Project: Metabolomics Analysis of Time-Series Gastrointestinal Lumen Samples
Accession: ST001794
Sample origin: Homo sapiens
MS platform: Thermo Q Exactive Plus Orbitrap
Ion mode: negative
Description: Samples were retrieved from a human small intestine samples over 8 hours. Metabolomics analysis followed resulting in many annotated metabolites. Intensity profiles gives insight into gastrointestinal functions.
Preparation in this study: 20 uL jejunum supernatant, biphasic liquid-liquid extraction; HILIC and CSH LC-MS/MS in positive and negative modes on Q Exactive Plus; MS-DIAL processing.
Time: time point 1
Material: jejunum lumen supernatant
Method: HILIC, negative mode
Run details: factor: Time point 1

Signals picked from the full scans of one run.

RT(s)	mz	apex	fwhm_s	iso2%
443	102.9551	2.6e5	1	-
443	190.9270	3.0e5	23	-
443	258.0739	2.9e5	3	33
443	232.9235	1.8e5	17	-
443	286.9108	1.5e5	14	-
443	353.0865	1.5e5	18	-
443	87.0071	1.3e5	4	-
443	250.9804	1.0e5	17	-
443	104.9522	9.5e4	12	-
443	154.9457	8.7e4	20	-
443	222.0970	8.0e4	2	-
443	194.9044	6.3e4	19	-
443	102.9471	6.1e4	22	-
443	278.9290	5.2e4	18	-
444	209.9328	8.8e4	15	-
444	174.9534	8.1e4	11	-
444	288.9076	7.8e4	14	-
444	94.9234	6.0e4	18	-
444	104.9522	9.8e4	2	-
444	92.9263	8.0e4	17	-
445	258.9147	6.8e4	13	-
445	116.9269	4.0e5	2	-
447	102.9552	2.8e5	2	-
447	116.0237	1.0e5	2	-
447	116.9268	4.0e5	1	-
447	146.9369	1.8e5	2	-
447	174.9543	8.4e4	9	-
447	326.9020	6.8e4	12	-
447	129.0176	6.1e4	22	-
448	104.9522	9.7e4	2	-
448	116.0237	1.1e5	1	7
448	115.9193	9.6e4	1	-
448	87.0071	1.4e5	3	-
448	104.9522	9.5e4	1	-
448	61.9868	3.4e5	8	-
448	102.9551	2.9e5	1	-
448	98.9703	1.5e5	14	-
448	123.9004	9.8e4	8	-
448	238.9305	5.3e4	10	-
449	146.9369	1.8e5	1	-
449	131.0333	6.3e4	2	-
449	394.8891	5.9e4	10	-
450	359.0737	4.4e5	3	31
450	116.9268	3.3e5	5	-
450	437.0895	1.5e5	3	2
450	71.0122	2.0e5	3	-
451	84.0075	7.1e4	14	-
451	119.0333	1.5e5	4	-
452	71.0122	3.6e5	1	-
452	101.0227	2.0e5	2	-
452	75.0071	2.6e5	4	-
452	122.0231	6.9e4	10	-
453	87.0071	2.1e5	5	-
453	182.0443	8.7e4	2	-
453	336.1561	1.9e5	2	-
453	156.0923	8.9e4	3	-
453	224.0802	5.2e4	2	-
453	119.0333	2.3e5	2	-
454	131.0333	1.8e5	3	-
454	123.9004	9.6e4	2	-
454	101.0227	3.2e5	2	-
454	115.9190	1.0e5	4	-
454	61.9868	3.0e5	3	-
454	119.0333	3.0e5	1	-
454	75.0072	2.3e5	1	-
454	100.9322	1.7e5	1	-
454	85.0278	1.2e5	4	-
454	94.9790	9.2e4	16	-
454	84.0074	7.3e4	5	-
454	215.0192	7.1e4	15	-
454	233.0654	5.8e4	15	-
455	102.9553	1.4e5	1	-
455	215.0216	6.1e4	9	-
455	215.0409	7.0e4	9	-
457	116.9270	2.0e5	2	-
457	116.0237	1.3e5	37	-
457	215.0435	7.4e4	16	-
457	87.0071	2.8e5	3	-
457	75.0071	2.4e5	3	-
458	90.0261	1.2e5	6	-
458	328.1865	4.9e5	2	-
458	131.0333	4.2e5	5	-
458	508.2491	1.7e5	2	-
458	396.1736	5.9e4	2	-
458	61.9868	3.0e5	5	-
458	149.0439	2.7e5	4	-
458	85.0279	2.0e5	3	-
458	242.0506	1.6e5	16	-
458	84.0074	8.6e4	3	-
458	92.0238	7.6e4	82	-
459	87.0071	3.6e5	3	-
459	100.9320	2.0e5	4	-
459	116.9268	1.4e5	1	-
459	95.0122	1.2e5	6	-
460	85.0279	2.5e5	2	-
460	125.0227	9.6e4	12	-
460	116.9269	1.3e5	5	-
460	162.0473	1.0e5	10	-
460	174.9548	7.3e4	13	-
461	100.9319	2.0e5	2	-
461	123.9004	1.0e5	6	-
461	214.9750	6.6e4	8	-
461	131.0333	4.6e5	6	-
461	87.0071	3.6e5	5	-
461	85.0278	2.8e5	3	-
461	269.0868	2.8e5	13	-
461	264.0714	1.3e5	15	-
461	95.0122	1.1e5	2	-
461	367.1036	8.7e4	9	-
461	394.8890	7.1e4	10	-
461	144.0367	6.7e4	10	-
461	73.0279	5.2e4	11	-
463	179.0619	6.0e4	9	-
463	180.0579	5.2e5	13	-
463	149.0439	3.0e5	6	-
463	83.0122	5.3e4	13	-
464	179.0455	6.0e4	2	-
464	293.0479	5.4e4	15	-
464	131.0333	4.3e5	5	-
464	100.9320	1.9e5	3	-
464	102.9552	1.4e5	6	-
465	132.8662	4.2e5	2	-
465	100.9320	1.6e5	2	-
465	116.9269	1.2e5	2	-
465	255.0710	7.3e4	5	-
465	87.0071	2.8e5	2	-
467	98.9703	1.3e5	11	-
467	123.9004	8.6e4	5	-
467	217.0470	1.0e5	3	-
468	133.0650	7.9e4	2	-
468	75.0072	2.7e5	2	-
468	124.1202	8.1e4	2	-
469	124.0057	8.0e4	3	-
469	114.9882	5.5e4	3	-
470	112.9616	6.8e4	3	-
470	85.0278	1.4e5	3	-
470	75.0071	3.0e5	6	-
471	124.1202	2.0e5	3	-
472	71.0122	5.4e5	1	-
472	656.8831	1.8e5	8	-
472	133.0650	1.2e5	6	-
472	588.8958	3.5e5	9	-
472	113.9873	2.2e5	9	-
472	724.8707	1.3e5	7	-
472	521.9116	5.3e4	9	-
473	87.0071	2.5e5	5	-
473	114.9882	8.7e4	7	-
473	181.0606	7.2e4	7	-
473	792.8579	6.9e4	7	-
473	453.9244	6.9e4	10	-
474	87.0071	2.4e5	3	-
475	520.9081	5.5e5	9	-
475	304.1841	2.6e5	5	-
475	299.0971	2.3e5	6	-
475	85.0278	2.1e5	4	-
475	437.0894	1.9e5	7	-
475	124.0056	1.5e5	2	-
475	133.0650	1.4e5	3	-
475	267.0823	1.3e5	5	-
475	95.0122	1.0e5	7	-
475	253.0918	9.6e4	8	-
475	323.0970	6.5e4	9	-
475	124.1202	3.4e5	7	-
475	192.1078	2.3e5	7	-
475	302.1710	1.5e5	2	-
475	128.0336	1.2e5	11	-
475	306.1996	5.9e4	6	-
476	131.0333	2.6e5	3	-
476	75.0071	2.0e5	3	-
476	288.1553	9.4e4	3	-
477	124.0057	7.9e4	1	-
477	65.0129	7.6e4	5	-
477	61.9868	6.1e4	8	-
478	98.9052	5.3e4	13	-
478	374.9050	5.3e4	3	-
479	87.0071	2.0e5	3	-
479	306.9180	8.3e4	8	-
479	238.9305	7.7e4	8	-
479	116.9269	3.0e5	2	-
479	217.0471	2.1e5	6	31
479	75.0071	1.8e5	3	-
479	115.9190	1.0e5	3	-
480	102.9552	2.4e5	1	-
480	322.1396	1.5e5	2	-
480	133.0490	1.5e5	5	-
480	133.0489	1.3e5	3	-
480	113.0227	1.1e5	11	-
480	101.0228	1.0e5	4	-
480	239.0761	5.3e4	3	-
480	218.9621	1.2e5	7	-
481	330.1659	1.8e5	2	-
481	146.9370	1.4e5	4	-
481	115.9190	9.9e4	19	-
481	116.9269	3.1e5	1	-
481	172.9564	5.0e5	7	-
481	75.0072	1.6e5	2	-
481	232.9235	9.9e4	7	-
481	87.0071	1.7e5	1	-
481	337.0764	6.1e4	2	-
482	61.9868	2.4e5	5	-
482	154.9458	5.3e4	7	-
482	173.9560	5.2e4	8	-
482	116.9269	3.2e5	4	-
482	102.9552	2.6e5	2	-
482	87.0071	1.7e5	2	-
482	329.1818	1.6e5	2	-
482	259.0119	1.4e5	4	-
482	309.1041	6.5e4	2	-
482	213.0158	5.2e4	6	-
482	299.0753	1.1e5	3	32
482	394.8891	8.8e4	14	-
482	318.1658	5.8e4	2	-
483	124.1202	6.4e4	17	-
483	94.9790	5.6e4	6	-
483	132.8662	5.4e5	6	-
483	208.9333	2.2e5	6	-
483	75.0072	1.5e5	2	-
483	65.0129	9.0e4	4	-
483	104.9522	8.7e4	13	-
484	101.0228	9.7e4	1	-
484	210.9302	9.4e4	6	-
484	378.1657	9.0e4	2	-
485	302.1710	4.0e5	2	-
485	335.1349	5.8e4	2	-
485	101.0339	1.0e5	1	-
486	369.1024	5.0e5	3	-
486	119.0333	4.3e5	2	-
486	284.0724	3.9e5	3	-
486	221.0766	3.1e5	2	-
486	335.0696	2.3e5	2	-
486	101.0228	2.2e5	3	-
486	306.0931	1.7e5	3	-
486	311.1084	1.7e5	2	-
486	101.0340	1.5e5	2	-
486	297.0926	7.9e4	3	-
486	403.0568	6.9e4	2	-
486	355.1344	6.3e4	3	-
486	66.7702	6.2e4	2	-
486	143.0446	6.0e4	2	-
486	203.0660	5.6e4	2	-
486	359.0737	1.3e5	3	33
487	87.0071	1.5e5	2	-
487	409.0948	1.0e5	5	-
487	413.1400	6.9e4	3	-
487	274.1399	5.4e4	3	-
487	133.0490	1.1e5	4	-
488	217.1180	7.4e4	3	-
488	394.1604	5.5e4	2	-
488	337.0765	1.5e5	2	-
488	129.0177	6.4e4	10	-
488	116.9269	3.1e5	2	-
489	240.9097	5.2e4	11	-
489	326.9020	7.8e4	13	-
489	87.0071	1.5e5	2	-
489	309.1040	1.7e5	2	-
489	65.0129	9.4e4	9	-
490	299.0752	2.0e5	2	29
490	288.1554	9.8e4	3	-
490	277.1216	7.8e4	2	-
490	258.9148	6.4e4	13	-
490	180.8981	6.3e4	5	-
490	133.0490	1.1e5	1	-
491	259.0119	7.6e4	2	-
491	89.0228	5.4e5	2	-
491	133.0793	3.2e5	1	-
491	133.0489	1.5e5	1	-
491	399.2710	5.7e4	3	-
492	635.2777	1.3e5	2	7
492	350.1343	1.0e5	3	-
492	191.0382	9.7e4	2	-
492	274.1399	1.4e5	3	-
492	88.0388	1.3e5	3	-
492	198.0482	9.9e4	2	-
492	289.1502	7.1e4	2	-
492	130.0605	7.0e4	2	-
492	375.0684	5.1e4	4	-
492	75.0071	1.6e5	5	-
492	269.0549	1.1e5	3	-
492	337.0421	8.9e4	3	-
493	314.1001	3.1e5	5	32
493	218.9621	1.7e5	10	-
493	116.0700	1.2e5	4	-
493	324.1286	1.1e5	4	-
493	347.0737	9.8e4	19	-
493	154.9457	7.4e4	8	-
493	278.1233	7.3e4	4	-
493	173.9560	7.1e4	8	-
493	177.0389	7.1e4	9	-
493	193.0341	6.3e4	7	-
493	357.1382	5.9e4	3	-
493	159.0450	5.8e4	4	-
493	357.1025	5.5e4	5	-
493	363.1050	5.4e4	2	-
493	92.0638	5.5e5	2	-
493	278.9980	4.8e5	3	-
493	277.9915	4.0e5	3	-
493	116.9269	3.9e5	9	-
493	61.9868	3.3e5	3	-
493	133.0490	3.1e5	3	9
493	87.0071	2.5e5	6	-
493	140.9844	2.3e5	3	-
493	147.0282	2.2e5	6	-
493	191.0183	2.0e5	20	-
493	188.9401	2.0e5	4	-
493	233.9287	1.8e5	4	-
493	100.9320	1.6e5	26	-
493	237.9945	1.6e5	5	-
493	102.9551	1.5e5	3	-
493	236.9882	1.5e5	4	-
493	71.0122	1.0e5	4	-
493	165.0389	1.0e5	6	-
493	94.9790	9.4e4	6	-
493	116.0238	8.5e4	23	-
493	165.0210	8.2e4	3	-
493	131.0333	7.1e4	7	-
493	160.0513	6.3e4	4	-
493	133.0126	6.3e4	4	-
493	390.8687	5.9e4	5	-
493	401.1287	5.2e4	2	-
493	634.2663	5.1e4	3	-
494	229.9360	3.4e5	4	11
494	101.0227	3.1e5	3	-
494	129.0177	1.4e5	6	-
494	143.9503	1.2e5	4	-
494	157.9296	1.1e5	3	-
494	185.9459	1.0e5	4	-
494	207.0497	9.4e4	312	-
494	203.9355	6.7e4	3	-
494	84.0075	6.6e4	7	-
494	117.0174	5.1e4	4	-
494	165.0176	5.1e4	4	-
494	119.0333	5.2e5	2	-
494	221.0766	3.2e5	3	-
494	314.1496	1.5e5	2	-
494	101.0340	1.4e5	3	-
494	313.1431	1.0e5	2	-
494	66.7702	8.0e4	3	-
494	143.0446	7.0e4	2	-
494	203.0660	5.1e4	3	-
494	61.9868	3.2e5	8	-
494	284.0724	3.2e5	3	-
494	306.0931	1.3e5	2	-
494	335.0696	1.1e5	2	-
494	186.9324	8.4e4	4	-
494	129.9347	7.0e4	5	-
494	413.1400	6.0e4	2	-
494	64.2630	5.3e4	2	-
495	65.0129	8.5e4	4	-
495	311.1085	8.2e4	3	-
495	359.1182	7.9e4	3	-
495	313.1129	6.5e4	4	-
495	259.0118	5.8e4	3	-
496	349.0893	1.3e5	3	-
496	304.1502	8.4e4	3	-
496	295.0659	1.8e5	3	-
496	389.0841	6.3e4	5	33
496	598.2463	5.9e4	2	-
497	251.0761	1.3e5	2	-
497	297.0815	3.5e5	2	-
497	75.0071	1.3e5	2	-
497	346.1606	1.3e5	2	-
498	134.8636	4.7e5	35	-
498	102.9552	2.0e5	3	-
498	146.9370	1.7e5	14	-
498	136.8614	1.8e5	54	-
498	65.0129	1.1e5	8	-
499	75.0071	1.3e5	1	-
499	89.0228	5.4e5	1	-
499	275.0530	2.1e5	3	2
499	531.1549	5.3e4	5	-
499	115.9190	7.3e4	29	-
500	146.9370	1.7e5	2	-
500	277.0498	6.4e4	3	-
500	258.9148	5.9e4	8	-
500	116.9269	2.9e5	2	-
500	180.8981	5.9e4	8	-
500	240.9097	5.4e4	8	-
500	87.0071	1.2e5	2	-
500	75.0071	1.1e5	1	-
500	210.9302	9.4e4	11	-
500	140.9844	8.9e4	3	-
501	190.9270	2.7e5	17	-
501	102.9552	2.0e5	3	-
501	326.9020	6.7e4	7	-
501	146.9370	1.7e5	3	-
501	394.8890	5.7e4	7	-
501	316.1501	5.6e4	2	-
501	92.9263	5.3e4	8	-
501	89.0228	5.3e5	4	-
501	208.9333	2.1e5	19	-
502	118.0493	9.1e4	1	-
502	140.9844	9.0e4	4	-
503	295.0658	1.7e5	2	-
503	259.0119	6.5e4	3	-
503	116.9269	2.9e5	3	-
503	346.1606	1.2e5	4	-
503	101.0228	9.7e4	7	-
503	119.0333	5.9e4	4	-
504	124.0840	2.5e5	2	-
504	89.0228	4.9e5	3	-
